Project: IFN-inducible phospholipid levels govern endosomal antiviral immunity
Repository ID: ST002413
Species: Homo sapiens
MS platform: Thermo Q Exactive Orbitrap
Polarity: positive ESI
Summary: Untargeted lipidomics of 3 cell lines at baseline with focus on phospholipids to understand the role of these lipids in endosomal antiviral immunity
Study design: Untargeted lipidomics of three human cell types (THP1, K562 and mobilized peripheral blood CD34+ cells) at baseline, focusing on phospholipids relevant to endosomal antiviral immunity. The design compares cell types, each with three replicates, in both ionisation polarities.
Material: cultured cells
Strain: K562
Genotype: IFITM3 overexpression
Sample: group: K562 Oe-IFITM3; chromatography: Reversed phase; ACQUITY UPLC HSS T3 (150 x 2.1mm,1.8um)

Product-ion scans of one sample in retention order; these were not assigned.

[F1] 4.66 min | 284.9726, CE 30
(104.9926 100)|(164.9306 90)|(95.0862 76)|(249.1850 76)|(177.9904 73)|(264.2616 73)|(71.0864 69)|(54.9731 60)|(57.0709 57)|(55.9513 51)

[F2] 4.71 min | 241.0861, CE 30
(98.9758 100)|(116.9862 55)|(176.9829 23)|(158.0127 18)|(140.0020 16)|(175.9858 15)|(158.9724 15)|(134.9968 14)|(160.0454 12)|(177.0430 7)|(142.0353 7)|(114.9828 6)|(103.0761 6)|(119.0193 6)|(177.9808 6)|(157.9746 5)|(59.0500 5)|(176.0231 5)|(99.9795 5)|(89.0605 4)|(102.1282 4)|(135.0330 3)|(117.0231 3)|(135.9571 3)|(95.0861 3)|(124.1215 3)|(107.0867 3)|(207.1380 3)

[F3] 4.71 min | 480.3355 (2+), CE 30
(136.9403 100)|(89.0601 76)|(510.6673 42)|(464.1317 41)|(559.5944 41)|(513.9735 41)|(523.1472 40)|(80.4981 35)|(95.3897 35)|(334.3199 35)|(314.6777 34)

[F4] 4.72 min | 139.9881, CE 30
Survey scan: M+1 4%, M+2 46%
(58.0660 100)|(72.0816 39)|(84.0815 25)|(56.0504 16)|(57.0708 9)|(70.0659 8)|(124.1121 4)|(86.0970 4)|(59.0694 3)|(116.9722 3)|(55.0552 3)|(138.1277 3)|(113.0965 3)|(67.0551 3)|(83.0862 2)

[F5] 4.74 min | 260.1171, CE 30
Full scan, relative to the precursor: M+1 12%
(98.9758 100)|(116.9863 43)|(176.9833 31)|(158.0125 22)|(158.9716 15)|(134.9966 14)|(140.0017 12)|(160.0457 12)|(177.0434 10)|(176.0235 9)|(132.1380 8)|(114.9833 8)|(175.9851 8)|(164.9303 6)|(135.9567 5)|(153.9663 5)|(177.0189 4)|(194.9933 4)|(117.0226 4)|(177.9804 3)|(159.0322 3)|(92.0758 3)|(159.0071 3)|(193.9963 3)|(123.9006 3)|(134.9243 3)|(71.9255 2)

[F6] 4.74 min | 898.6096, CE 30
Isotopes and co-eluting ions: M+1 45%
(89.0605 100)|(883.0066 83)|(86.8813 82)|(497.7570 78)

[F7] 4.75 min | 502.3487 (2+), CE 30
(102.1280 100)|(879.8962 91)|(794.9072 90)|(89.0601 81)|(72.2635 75)|(123.4546 69)|(114.2165 69)|(106.7983 62)|(73.3365 58)

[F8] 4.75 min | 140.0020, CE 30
(58.0660 100)|(72.0816 38)|(84.0814 26)|(56.0504 18)|(57.0708 8)|(70.0660 8)|(86.0971 4)|(59.0694 4)|(116.9723 3)|(124.1124 3)|(113.0963 3)|(138.1275 3)|(55.0552 3)|(67.0551 3)

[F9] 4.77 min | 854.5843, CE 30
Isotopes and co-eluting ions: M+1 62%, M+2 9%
(89.0600 100)|(87.0440 56)|(320.3040 53)|(159.1182 45)|(225.9778 43)|(95.9736 42)

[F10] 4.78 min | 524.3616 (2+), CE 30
(773.7208 100)|(89.0604 96)|(354.9896 82)|(791.3242 82)|(329.8629 82)|(740.8831 78)|(566.7612 75)|(242.0588 74)|(340.6237 74)|(626.1310 71)|(168.5412 69)|(159.4619 68)|(213.5732 64)|(145.5683 64)|(150.3078 63)|(152.7402 62)|(242.9359 61)|(211.4311 61)|(87.2853 59)

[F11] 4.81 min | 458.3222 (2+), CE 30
(89.0605 100)|(133.0865 92)|(770.7391 83)|(425.8500 78)|(71.0865 77)|(134.3505 75)|(320.1687 74)|(241.6155 72)|(206.0931 68)|(350.9837 68)|(65.1337 59)

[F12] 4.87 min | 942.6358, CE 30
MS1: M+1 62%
(89.0603 100)|(92.0747 96)|(92.0798 77)|(133.0864 74)|(835.4203 56)|(549.6301 55)|(496.5918 53)|(520.7562 50)|(135.0787 50)|(115.0629 44)|(168.8900 43)|(118.8408 41)|(88.9595 40)

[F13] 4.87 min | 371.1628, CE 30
(268.2629 100)|(101.0603 55)|(129.0546 54)|(102.1283 42)|(111.0444 38)|(368.4283 36)|(64.0651 34)|(128.9539 31)|(106.1357 30)|(78.8770 28)

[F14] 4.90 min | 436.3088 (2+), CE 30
(89.0603 100)|(854.6141 68)|(531.3514 66)|(307.8752 65)|(308.9361 62)|(481.1009 61)|(585.9189 60)|(138.2150 56)|(79.6243 55)|(102.9034 55)|(161.8999 54)|(110.4473 54)|(131.5166 54)|(76.9984 53)|(144.6758 53)|(85.9485 52)

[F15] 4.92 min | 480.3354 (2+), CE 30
(133.0858 100)|(89.0603 97)|(136.9405 86)|(121.0653 69)|(158.8126 54)|(439.4090 54)|(177.1125 51)|(736.0948 51)|(71.0864 50)|(219.9897 49)|(163.8498 44)|(85.1020 44)|(97.5176 43)|(86.9591 42)

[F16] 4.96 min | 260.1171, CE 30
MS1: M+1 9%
(98.9758 100)|(116.9862 57)|(176.9832 29)|(158.0127 22)|(158.9726 17)|(134.9965 15)|(176.0228 14)|(160.0451 14)|(132.1382 12)|(177.0434 10)|(177.9813 9)|(92.0770 8)|(114.9831 7)|(140.0012 7)|(175.9858 6)|(194.9940 5)|(153.9669 5)|(157.9745 5)|(117.0230 5)|(161.0652 4)|(177.0177 4)|(135.0320 4)|(134.9592 3)|(161.0483 3)|(195.0538 3)|(104.9927 3)|(96.9226 3)|(159.0322 3)

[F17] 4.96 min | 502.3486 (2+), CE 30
(89.0604 100)|(665.3017 83)|(919.1533 69)|(102.1286 65)|(88.1127 59)|(133.0854 59)|(135.5300 54)|(256.0408 51)|(74.2477 50)|(77.7870 44)

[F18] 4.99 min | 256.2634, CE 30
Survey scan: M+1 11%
(98.9760 100)|(176.0232 98)|(175.9852 85)|(158.0130 82)|(256.2632 69)|(194.9944 68)|(116.9861 58)|(176.9826 45)|(95.0862 37)|(157.9754 33)|(203.9082 27)|(83.0865 26)|(95.9696 24)|(116.9721 22)

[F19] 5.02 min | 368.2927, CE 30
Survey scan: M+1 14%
(102.1281 100)|(268.2642 50)|(195.1388 38)|(59.0612 23)|(278.7849 18)|(53.9384 15)

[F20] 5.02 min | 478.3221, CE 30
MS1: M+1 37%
(478.3216 100)|(89.0603 11)|(136.9400 7)|(317.0912 6)|(164.0143 5)|(286.0636 5)|(200.0481 5)|(85.1019 5)

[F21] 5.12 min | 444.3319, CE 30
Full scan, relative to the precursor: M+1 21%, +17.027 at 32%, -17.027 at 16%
(59.0612 100)|(92.0764 27)|(88.1127 21)|(165.0910 20)|(89.0607 19)|(139.0036 19)|(233.1800 18)|(311.1308 18)|(318.2260 18)|(364.6591 17)|(406.9942 17)|(329.6802 17)|(439.9048 16)|(56.0514 15)

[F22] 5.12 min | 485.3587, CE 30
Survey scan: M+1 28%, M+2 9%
(88.1127 100)|(102.0917 76)|(59.0612 63)|(338.0338 43)|(352.3839 40)|(89.0605 39)

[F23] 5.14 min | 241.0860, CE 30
(98.9758 100)|(116.9861 49)|(175.9847 18)|(158.0123 17)|(176.9825 15)|(134.9966 14)|(158.9720 13)|(140.0018 13)|(160.0454 12)|(114.9828 9)|(157.9741 7)|(119.0191 6)|(103.0760 6)|(177.9807 6)|(177.0430 5)|(135.0333 5)|(153.9671 4)|(135.9569 4)|(59.0500 4)|(161.0659 4)|(57.0709 4)|(207.1389 3)|(117.0224 3)|(225.1488 3)|(179.0759 3)|(115.9179 3)|(102.1274 3)|(135.0448 2)

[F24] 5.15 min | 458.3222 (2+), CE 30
(475.0865 100)|(71.0863 94)|(522.3035 90)|(705.2378 87)|(153.7009 83)|(524.2443 81)|(88.1815 80)|(73.4028 78)|(189.2612 78)|(126.1347 77)|(154.3166 76)|(93.7038 74)|(197.6998 73)

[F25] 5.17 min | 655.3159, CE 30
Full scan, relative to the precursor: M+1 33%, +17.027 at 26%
(313.1194 100)|(543.1923 78)|(341.8170 65)|(369.1815 62)|(599.2531 61)|(316.3223 47)|(448.4989 46)|(83.0496 46)|(107.1088 46)|(151.1959 45)|(480.1824 44)|(316.7746 42)|(92.0769 41)|(91.9729 40)|(58.0059 35)

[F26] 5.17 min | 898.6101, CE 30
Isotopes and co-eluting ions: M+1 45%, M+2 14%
(89.0605 100)|(638.1960 57)|(92.0781 54)|(806.7529 47)|(493.4690 46)|(315.9058 46)|(515.5558 42)|(127.8450 40)|(174.1150 37)|(131.1681 36)|(68.0803 35)

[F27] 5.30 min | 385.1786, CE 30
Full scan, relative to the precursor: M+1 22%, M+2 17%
(59.0613 100)|(128.9539 68)|(136.9402 61)|(133.9547 58)|(89.0607 53)

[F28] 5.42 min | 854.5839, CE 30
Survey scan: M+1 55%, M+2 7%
(92.0772 100)|(89.0602 79)|(127.7517 44)|(80.2964 41)|(89.8326 38)|(63.5173 37)|(60.0976 36)

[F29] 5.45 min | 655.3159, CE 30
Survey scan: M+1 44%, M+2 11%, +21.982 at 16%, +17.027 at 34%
(184.0731 100)|(92.0773 86)|(543.1919 61)|(313.1189 54)

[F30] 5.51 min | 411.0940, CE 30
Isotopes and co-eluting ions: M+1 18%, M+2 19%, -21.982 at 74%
(92.0788 100)|(99.1108 64)|(312.9849 63)|(342.3049 63)|(89.0598 60)|(50.9168 47)

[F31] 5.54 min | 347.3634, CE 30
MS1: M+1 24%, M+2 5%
(118.1228 100)|(230.2477 59)|(178.0228 11)|(59.0616 11)|(196.1947 10)|(63.9026 9)

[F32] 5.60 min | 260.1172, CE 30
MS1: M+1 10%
(98.9759 100)|(116.9863 42)|(176.9835 24)|(158.0126 19)|(158.9727 16)|(132.1384 15)|(177.0429 11)|(140.0017 11)|(160.0455 11)|(134.9966 10)|(176.0237 8)|(114.9828 7)|(175.9851 6)|(157.9749 6)|(194.9931 5)|(104.9926 5)|(164.9302 5)|(135.9570 5)|(153.9670 4)|(159.0335 4)|(177.9800 4)|(177.0175 4)|(142.0345 4)|(135.0331 4)|(92.0756 3)|(132.9940 3)|(117.0231 3)|(99.9794 3)

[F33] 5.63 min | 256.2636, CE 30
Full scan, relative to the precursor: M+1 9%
(98.9759 100)|(175.9853 85)|(176.0230 77)|(256.2622 59)|(158.0125 58)|(194.9930 44)|(116.9863 32)|(80.9483 32)|(92.0770 31)|(109.1015 28)|(57.0709 24)|(51.9882 18)

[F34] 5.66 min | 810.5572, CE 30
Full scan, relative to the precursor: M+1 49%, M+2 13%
(89.0603 100)|(133.0864 66)|(92.0790 55)|(87.0448 52)|(276.9247 42)|(679.6356 41)|(195.0087 38)|(92.0742 36)|(352.1782 36)|(234.1945 34)|(64.0759 31)

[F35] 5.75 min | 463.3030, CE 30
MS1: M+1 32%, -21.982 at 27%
(463.3009 100)|(59.0613 25)|(92.0750 16)|(136.9406 14)|(220.2249 12)|(456.1542 12)|(84.1168 11)|(62.9076 10)

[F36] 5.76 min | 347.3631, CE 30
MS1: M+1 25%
(118.1228 100)|(230.2478 52)|(128.9536 26)|(148.1411 16)|(98.0279 15)|(254.1636 13)|(56.9175 12)|(61.9490 11)

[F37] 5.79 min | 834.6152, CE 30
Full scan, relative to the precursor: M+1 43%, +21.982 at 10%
(89.0603 100)|(133.0861 47)|(180.2032 35)|(460.0063 35)|(165.9525 33)|(210.1603 33)|(155.8429 31)|(104.9256 31)|(148.9213 30)

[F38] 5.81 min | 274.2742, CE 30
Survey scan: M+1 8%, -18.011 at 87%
(274.2732 100)|(146.1547 40)|(272.2596 30)|(132.1384 29)|(95.0862 28)|(147.1358 25)|(98.0570 19)|(51.9171 18)

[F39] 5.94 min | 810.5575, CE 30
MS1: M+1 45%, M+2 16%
(89.0605 100)|(717.8796 73)|(615.6558 58)|(469.9682 56)|(89.0655 54)|(437.0241 53)|(92.9911 53)

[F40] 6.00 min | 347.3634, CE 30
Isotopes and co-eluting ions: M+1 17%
(118.1228 100)|(230.2477 60)|(92.0772 31)|(128.9533 30)|(315.6860 22)|(83.9120 21)|(164.9291 20)|(103.9745 20)|(55.9086 20)|(59.0613 17)

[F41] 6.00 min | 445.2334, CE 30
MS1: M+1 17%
(59.0613 100)|(128.9533 16)|(437.9862 16)|(121.1339 16)|(256.1230 14)|(50.9792 10)

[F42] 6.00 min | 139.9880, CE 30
(58.0660 100)|(72.0816 38)|(84.0814 24)|(56.0504 18)|(57.0708 8)|(70.0659 8)|(86.0971 4)|(59.0694 3)|(124.1120 3)|(138.1276 3)|(55.0551 3)|(116.9721 2)|(113.0964 2)|(83.0861 2)|(67.0551 2)|(82.0658 2)

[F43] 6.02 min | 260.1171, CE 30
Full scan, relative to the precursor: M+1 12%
(98.9758 100)|(116.9862 52)|(176.9827 24)|(158.9722 22)|(158.0127 18)|(134.9964 14)|(177.0437 12)|(140.0020 12)|(176.0232 12)|(132.1385 12)|(160.0456 11)|(177.9805 7)|(159.0331 7)|(135.9563 5)|(104.9928 5)|(142.0347 5)|(114.9831 4)|(153.9667 4)|(96.9220 4)|(195.9887 4)|(194.9946 4)|(117.0230 3)|(65.9317 3)

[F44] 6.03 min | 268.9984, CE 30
(98.9848 100)|(104.9926 99)|(95.0859 23)|(185.9713 18)|(92.8699 17)|(57.0706 16)|(215.2255 16)

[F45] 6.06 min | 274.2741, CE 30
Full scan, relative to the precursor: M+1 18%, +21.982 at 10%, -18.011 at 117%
(274.2730 100)|(146.1540 63)|(132.1380 43)|(110.2825 24)|(70.1075 21)|(76.5208 17)

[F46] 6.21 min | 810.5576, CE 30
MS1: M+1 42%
(133.0863 100)|(89.0603 91)|(226.7702 74)|(779.4587 73)|(130.9480 72)|(80.0751 59)

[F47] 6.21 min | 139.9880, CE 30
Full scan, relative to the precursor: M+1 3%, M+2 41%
(58.0660 100)|(72.0816 35)|(84.0814 24)|(56.0504 17)|(70.0659 8)|(57.0708 7)|(59.0694 4)|(86.0970 4)|(138.1279 4)|(55.0552 3)|(124.1122 3)|(116.9720 3)|(67.0550 2)|(82.0658 2)

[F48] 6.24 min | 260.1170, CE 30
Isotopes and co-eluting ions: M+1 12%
(98.9759 100)|(116.9862 46)|(176.9829 23)|(132.1384 23)|(158.0128 15)|(134.9963 13)|(158.9723 13)|(160.0456 13)|(177.0428 12)|(175.9851 11)|(140.0022 8)|(176.0227 6)|(114.9833 6)|(194.9929 5)|(146.1546 5)|(104.9924 4)|(177.0182 4)|(153.9669 4)|(80.9486 4)|(177.9813 3)|(159.0329 3)|(135.0333 3)|(142.0342 3)|(61.9193 3)|(58.9968 2)

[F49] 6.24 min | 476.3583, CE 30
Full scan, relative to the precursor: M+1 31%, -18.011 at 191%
(59.0615 100)|(111.0444 82)|(391.0429 82)|(89.0598 80)|(379.1301 72)|(276.1796 71)|(118.8962 63)|(117.8847 63)

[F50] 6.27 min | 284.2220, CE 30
(92.0755 100)|(120.9669 96)|(109.1013 77)|(59.0614 73)|(83.0861 71)|(97.1016 69)|(128.9543 62)|(249.1840 57)|(69.8979 51)

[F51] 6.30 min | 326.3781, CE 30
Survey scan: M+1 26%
(326.3785 100)|(268.2635 19)|(92.0801 15)|(95.0864 7)|(295.8139 7)|(152.0335 6)|(59.0613 6)|(203.1429 6)|(69.9557 5)
